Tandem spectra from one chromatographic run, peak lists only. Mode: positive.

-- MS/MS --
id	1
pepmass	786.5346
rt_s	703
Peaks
#1 [122.0973, 0.15]
#2 [124.0869, 1.00]
#3 [125.0911, 0.09]
#4 [213.0083, 0.05]
#5 [228.9979, 0.03]
#6 [439.2053, 0.04]
#7 [495.2682, 0.29]
#8 [496.2686, 0.11]
#9 [497.2682, 0.04]
#10 [551.3269, 0.40]
#11 [552.3352, 0.15]
#12 [607.3943, 0.33]
#13 [608.3990, 0.13]
#14 [609.3906, 0.04]
#15 [663.4515, 0.40]
#16 [664.4565, 0.08]
#17 [665.4441, 0.04]
#18 [782.7444, 0.04]
#19 [783.7504, 0.03]
#20 [784.7167, 0.04]

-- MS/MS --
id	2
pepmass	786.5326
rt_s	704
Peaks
#1 [122.0958, 0.16]
#2 [124.0869, 1.00]
#3 [125.0883, 0.09]
#4 [229.0012, 0.08]
#5 [281.1047, 0.04]
#6 [439.2038, 0.04]
#7 [495.2688, 0.30]
#8 [496.2681, 0.10]
#9 [551.3306, 0.33]
#10 [552.3340, 0.14]
#11 [574.3908, 0.04]
#12 [607.3896, 0.37]
#13 [608.3982, 0.17]
#14 [609.4005, 0.06]
#15 [663.4521, 0.31]
#16 [664.4539, 0.17]
#17 [665.4598, 0.07]
#18 [783.7549, 0.07]

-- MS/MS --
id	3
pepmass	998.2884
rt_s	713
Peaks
#1 [73.0471, 0.08]
#2 [223.0641, 0.14]
#3 [225.0490, 0.06]
#4 [281.0517, 0.12]
#5 [285.0117, 0.14]
#6 [299.0623, 0.31]
#7 [300.0634, 0.07]
#8 [355.0704, 1.00]
#9 [356.0732, 0.36]
#10 [357.0675, 0.19]
#11 [359.0284, 0.33]
#12 [360.0296, 0.08]
#13 [361.0270, 0.09]
#14 [371.1011, 0.59]
#15 [372.1029, 0.16]
#16 [373.1005, 0.08]
#17 [429.0881, 0.43]
#18 [430.0883, 0.14]
#19 [431.0879, 0.12]
#20 [445.1221, 0.18]
#21 [446.1187, 0.08]
#22 [447.1159, 0.07]

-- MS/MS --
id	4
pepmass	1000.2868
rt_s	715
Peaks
#1 [223.0631, 0.08]
#2 [239.0946, 0.09]
#3 [267.0034, 0.07]
#4 [281.0536, 0.10]
#5 [297.0847, 0.10]
#6 [299.0618, 0.38]
#7 [341.0197, 0.14]
#8 [355.0707, 1.00]
#9 [356.0703, 0.41]
#10 [357.0684, 0.18]
#11 [359.0269, 0.39]
#12 [360.0318, 0.13]
#13 [361.0262, 0.12]
#14 [371.1015, 0.48]
#15 [372.1036, 0.16]
#16 [373.0976, 0.12]
#17 [415.0390, 0.08]
#18 [429.0918, 0.43]
#19 [430.0926, 0.18]
#20 [431.0816, 0.09]
#21 [445.1197, 0.19]
#22 [447.1227, 0.08]

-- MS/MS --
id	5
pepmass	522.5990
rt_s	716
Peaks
#1 [193.0839, 0.02]
#2 [195.1034, 0.04]
#3 [237.1097, 0.04]
#4 [267.1257, 0.04]
#5 [295.1552, 0.07]
#6 [298.3520, 0.03]
#7 [335.1839, 0.03]
#8 [519.3839, 0.03]
#9 [522.5977, 1.00]

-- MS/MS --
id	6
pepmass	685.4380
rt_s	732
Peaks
#1 [158.9642, 0.04]
#2 [167.0578, 0.04]
#3 [197.0767, 0.04]
#4 [225.0403, 0.05]
#5 [239.0934, 0.03]
#6 [267.1170, 0.05]
#7 [299.0610, 0.04]
#8 [341.0240, 0.06]
#9 [356.0809, 0.05]
#10 [359.0295, 0.08]
#11 [419.9877, 0.04]
#12 [429.0861, 0.10]
#13 [430.0886, 0.03]
#14 [683.6355, 0.04]
#15 [685.4393, 1.00]

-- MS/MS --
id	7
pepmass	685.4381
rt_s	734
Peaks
#1 [123.0431, 0.04]
#2 [219.1404, 0.04]
#3 [241.0941, 0.04]
#4 [341.1231, 0.04]
#5 [360.0386, 0.04]
#6 [590.4050, 0.03]
#7 [683.6475, 0.05]
#8 [685.4374, 1.00]

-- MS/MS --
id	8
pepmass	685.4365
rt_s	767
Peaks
#1 [123.0417, 0.10]
#2 [158.9687, 0.09]
#3 [683.4423, 0.05]
#4 [685.4387, 1.00]

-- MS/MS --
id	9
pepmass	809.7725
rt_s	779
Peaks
#1 [123.0399, 0.05]
#2 [156.9451, 0.06]
#3 [197.0142, 0.07]
#4 [213.0054, 0.07]
#5 [226.9515, 0.06]
#6 [229.0022, 0.06]
#7 [281.1095, 0.07]
#8 [449.2950, 0.07]
#9 [806.7401, 0.06]
#10 [807.7515, 0.09]
#11 [809.7730, 1.00]

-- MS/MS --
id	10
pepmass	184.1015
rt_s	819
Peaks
#1 [71.9276, 0.12]
#2 [72.9369, 0.53]
#3 [84.9594, 0.11]
#4 [97.9678, 1.00]
#5 [99.9454, 0.10]
#6 [100.9331, 0.17]
#7 [107.9503, 0.07]
#8 [113.9635, 1.00]
#9 [114.9622, 0.09]
#10 [116.9510, 0.08]
#11 [116.9710, 0.26]
#12 [118.9421, 0.35]
#13 [118.9656, 0.09]
#14 [120.9535, 0.07]
#15 [123.0792, 0.08]
#16 [128.9406, 0.10]
#17 [131.9745, 0.37]
#18 [136.9526, 0.09]
#19 [141.9575, 0.29]
#20 [148.9664, 0.08]
#21 [159.9684, 0.13]
#22 [162.9080, 0.07]

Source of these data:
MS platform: maXis
Sample: run type: blank
Data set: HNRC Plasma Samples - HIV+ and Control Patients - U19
